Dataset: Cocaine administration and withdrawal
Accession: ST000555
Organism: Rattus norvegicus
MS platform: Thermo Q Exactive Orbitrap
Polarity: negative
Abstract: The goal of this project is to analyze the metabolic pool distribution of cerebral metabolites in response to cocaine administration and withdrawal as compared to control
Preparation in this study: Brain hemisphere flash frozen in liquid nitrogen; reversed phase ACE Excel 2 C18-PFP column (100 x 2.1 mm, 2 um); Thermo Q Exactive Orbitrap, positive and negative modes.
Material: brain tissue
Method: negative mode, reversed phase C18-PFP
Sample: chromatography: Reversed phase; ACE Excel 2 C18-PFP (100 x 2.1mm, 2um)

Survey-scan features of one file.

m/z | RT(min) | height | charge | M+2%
205.0 | 0.55 | 2.6e4 | - | -
191.0 | 0.55 | 8.3e3 | 1 | -
237.0 | 0.55 | 7.6e3 | - | -
422.1 | 0.55 | 6.6e3 | - | -
404.2 | 0.55 | 6.1e3 | 1 | -
579.0 | 0.56 | 8.6e3 | - | -
304.1 | 0.56 | 6.1e3 | - | -
303.1 | 0.57 | 1.3e4 | - | -
319.1 | 0.59 | 2.3e4 | - | -
552.6 | 0.59 | 2.0e4 | - | -
359.0 | 0.59 | 8.8e3 | - | -
85.1 | 0.60 | 3.8e4 | 1 | -
586.4 | 0.60 | 3.8e4 | - | -
519.0 | 0.60 | 1.7e4 | - | -
295.0 | 0.60 | 1.6e4 | - | -
538.3 | 0.60 | 1.5e4 | - | -
424.7 | 0.60 | 1.2e4 | - | -
691.4 | 0.60 | 1.2e4 | - | -
514.7 | 0.60 | 1.1e4 | - | -
327.0 | 0.60 | 1.1e4 | - | -
563.2 | 0.60 | 7.7e3 | - | -
562.5 | 0.60 | 3.3e4 | - | -
229.0 | 0.60 | 2.6e4 | - | -
484.8 | 0.60 | 1.8e4 | - | -
99.0 | 0.60 | 1.6e4 | - | -
560.0 | 0.60 | 1.3e4 | - | -
569.5 | 0.60 | 1.1e4 | 1 | -
626.2 | 0.60 | 8.0e3 | - | -
204.2 | 0.60 | 6.2e3 | - | -
498.7 | 0.60 | 5.9e3 | - | -
155.1 | 0.60 | 5.9e3 | - | -
585.1 | 0.60 | 5.8e3 | - | -
930.7 | 0.60 | 5.6e3 | - | -
926.7 | 0.60 | 5.6e3 | - | -
629.6 | 0.61 | 3.0e4 | - | -
582.9 | 0.61 | 1.3e4 | - | -
454.0 | 0.61 | 1.3e4 | - | -
656.6 | 0.61 | 1.1e4 | - | -
770.7 | 0.61 | 1.1e4 | - | -
605.7 | 0.61 | 1.0e4 | - | -
632.6 | 0.61 | 9.8e3 | - | -
549.0 | 0.61 | 8.9e3 | - | -
430.1 | 0.62 | 3.1e4 | - | -
475.9 | 0.62 | 3.0e4 | - | -
406.0 | 0.62 | 2.4e4 | - | -
573.7 | 0.62 | 1.8e4 | - | -
633.8 | 0.62 | 1.7e4 | - | -
669.7 | 0.62 | 1.3e4 | - | -
203.1 | 0.62 | 1.2e4 | - | -
254.1 | 0.62 | 1.1e4 | - | -
574.8 | 0.62 | 1.1e4 | - | -
582.4 | 0.62 | 9.6e3 | - | -
225.2 | 0.62 | 8.2e3 | - | -
351.2 | 0.62 | 7.3e3 | - | -
687.6 | 0.62 | 7.0e3 | - | -
589.0 | 0.62 | 6.0e3 | - | -
714.8 | 0.62 | 5.9e3 | - | -
241.1 | 0.62 | 3.5e4 | - | -
160.1 | 0.62 | 3.4e4 | - | -
193.1 | 0.62 | 3.4e4 | - | -
329.1 | 0.62 | 3.1e4 | - | -
426.9 | 0.62 | 3.1e4 | - | -
591.9 | 0.62 | 2.9e4 | - | -
157.0 | 0.62 | 2.8e4 | - | -
159.0 | 0.62 | 2.7e4 | - | -
287.0 | 0.62 | 2.5e4 | - | -
243.2 | 0.62 | 2.2e4 | - | -
190.0 | 0.62 | 1.7e4 | 1 | -
515.9 | 0.62 | 1.7e4 | - | -
220.1 | 0.62 | 1.4e4 | - | -
421.1 | 0.62 | 1.3e4 | - | -
504.2 | 0.62 | 1.1e4 | - | -
391.9 | 0.63 | 3.0e4 | - | -
207.1 | 0.63 | 2.9e4 | - | -
154.1 | 0.63 | 1.3e4 | - | -
233.1 | 0.63 | 1.3e4 | - | -
672.7 | 0.63 | 6.5e3 | - | -
364.0 | 0.64 | 3.5e4 | - | -
253.1 | 0.64 | 2.8e4 | - | -
204.0 | 0.64 | 2.7e4 | - | -
502.0 | 0.64 | 2.5e4 | - | -
551.1 | 0.64 | 1.6e4 | - | -
278.2 | 0.64 | 1.1e4 | - | -
462.1 | 0.64 | 8.8e3 | - | -
355.0 | 0.64 | 3.2e4 | - | -
217.1 | 0.64 | 2.9e4 | - | -
496.1 | 0.64 | 8.9e3 | - | -
271.1 | 0.65 | 3.1e4 | - | -
329.9 | 0.65 | 3.0e4 | - | -
230.0 | 0.65 | 2.6e4 | - | -
685.9 | 0.65 | 2.6e4 | - | -
497.5 | 0.65 | 2.3e4 | - | -
556.5 | 0.65 | 2.2e4 | - | -
835.6 | 0.65 | 2.1e4 | - | -
223.1 | 0.65 | 2.0e4 | - | -
878.8 | 0.65 | 1.9e4 | - | -
742.8 | 0.65 | 1.9e4 | - | -
846.9 | 0.65 | 1.9e4 | - | -
482.1 | 0.65 | 1.8e4 | - | -
272.9 | 0.65 | 1.8e4 | - | -
204.9 | 0.65 | 1.7e4 | - | -
711.8 | 0.65 | 1.7e4 | - | -
248.1 | 0.65 | 1.6e4 | - | -
472.8 | 0.66 | 3.7e4 | - | -
413.2 | 0.66 | 3.6e4 | - | -
319.9 | 0.66 | 3.4e4 | - | -
563.9 | 0.66 | 3.4e4 | - | -
377.0 | 0.66 | 3.3e4 | - | -
660.8 | 0.66 | 3.2e4 | - | -
686.5 | 0.66 | 3.2e4 | - | -
488.9 | 0.66 | 3.1e4 | - | -
635.0 | 0.66 | 3.1e4 | - | -
573.7 | 0.66 | 3.0e4 | - | -
432.9 | 0.66 | 3.0e4 | - | -
809.7 | 0.66 | 3.0e4 | - | -
507.8 | 0.66 | 2.9e4 | - | -
566.9 | 0.66 | 2.9e4 | - | -
294.9 | 0.66 | 2.9e4 | - | -
516.8 | 0.66 | 2.8e4 | - | -
663.7 | 0.66 | 2.8e4 | 1 | -
351.8 | 0.66 | 2.8e4 | - | -
513.7 | 0.66 | 2.8e4 | - | -
212.0 | 0.66 | 2.8e4 | - | -
541.8 | 0.66 | 2.8e4 | - | -
144.1 | 0.66 | 2.7e4 | - | -
448.9 | 0.66 | 2.7e4 | - | -
635.8 | 0.66 | 2.6e4 | - | -
473.8 | 0.66 | 2.6e4 | - | -
749.5 | 0.66 | 2.5e4 | - | -
296.0 | 0.66 | 2.5e4 | - | -
729.7 | 0.66 | 2.5e4 | - | -
842.0 | 0.66 | 2.4e4 | - | -
642.4 | 0.66 | 2.4e4 | - | -
323.9 | 0.66 | 2.4e4 | - | -
339.0 | 0.66 | 2.4e4 | - | -
126.0 | 0.66 | 2.4e4 | - | -
847.9 | 0.66 | 2.3e4 | - | -
612.8 | 0.66 | 2.3e4 | - | -
470.8 | 0.66 | 2.3e4 | - | -
525.8 | 0.66 | 2.3e4 | - | -
464.9 | 0.66 | 2.3e4 | - | -
726.0 | 0.66 | 2.2e4 | - | -
505.9 | 0.66 | 2.1e4 | - | -
519.7 | 0.66 | 2.1e4 | - | -
200.2 | 0.66 | 2.0e4 | - | -
416.9 | 0.66 | 2.0e4 | - | -
805.2 | 0.66 | 2.0e4 | - | -
629.8 | 0.66 | 2.0e4 | - | -
647.7 | 0.66 | 2.0e4 | - | -
912.0 | 0.66 | 1.9e4 | - | -
632.7 | 0.66 | 1.9e4 | - | -
255.2 | 0.66 | 1.9e4 | - | -
511.0 | 0.66 | 1.9e4 | - | -
408.0 | 0.66 | 1.8e4 | - | -
199.0 | 0.66 | 1.8e4 | - | -
627.8 | 0.66 | 1.8e4 | - | -
613.8 | 0.66 | 1.8e4 | - | -
908.7 | 0.66 | 1.8e4 | - | -
594.0 | 0.66 | 1.7e4 | - | -
991.6 | 0.66 | 1.7e4 | - | -
447.0 | 0.66 | 1.7e4 | - | -
625.0 | 0.66 | 1.7e4 | - | -
754.9 | 0.66 | 1.6e4 | - | -
603.0 | 0.66 | 1.6e4 | - | -
476.9 | 0.66 | 1.6e4 | - | -
575.7 | 0.66 | 1.6e4 | - | -
724.6 | 0.66 | 1.5e4 | - | -
838.4 | 0.66 | 1.5e4 | - | -
970.7 | 0.66 | 1.4e4 | - | -
283.0 | 0.66 | 3.8e4 | - | -
224.0 | 0.66 | 3.8e4 | - | -
252.1 | 0.66 | 3.7e4 | - | -
284.0 | 0.66 | 3.7e4 | - | -
551.6 | 0.66 | 3.6e4 | - | -
743.6 | 0.66 | 3.5e4 | 1 | -
291.1 | 0.66 | 3.5e4 | - | -
952.1 | 0.66 | 3.3e4 | - | -
402.0 | 0.66 | 3.3e4 | - | -
799.7 | 0.66 | 3.2e4 | 1 | -
820.7 | 0.66 | 3.2e4 | - | -
721.8 | 0.66 | 3.1e4 | - | -
450.5 | 0.66 | 3.1e4 | - | -
466.8 | 0.66 | 3.1e4 | - | -
861.0 | 0.66 | 2.9e4 | - | -
728.7 | 0.66 | 2.9e4 | - | -
958.5 | 0.66 | 2.9e4 | 1 | -
769.0 | 0.66 | 2.7e4 | 1 | -
839.8 | 0.66 | 2.7e4 | 1 | -
648.8 | 0.66 | 2.7e4 | - | -
404.8 | 0.66 | 2.7e4 | - | -
998.2 | 0.66 | 2.7e4 | - | -
798.3 | 0.66 | 2.6e4 | - | -
824.9 | 0.66 | 2.5e4 | - | -
282.0 | 0.66 | 2.5e4 | - | -
406.9 | 0.66 | 2.5e4 | - | -
371.0 | 0.66 | 2.5e4 | - | -
650.0 | 0.66 | 2.5e4 | 1 | -
755.9 | 0.66 | 2.4e4 | - | -
757.7 | 0.66 | 2.4e4 | - | -
853.3 | 0.66 | 2.4e4 | - | -
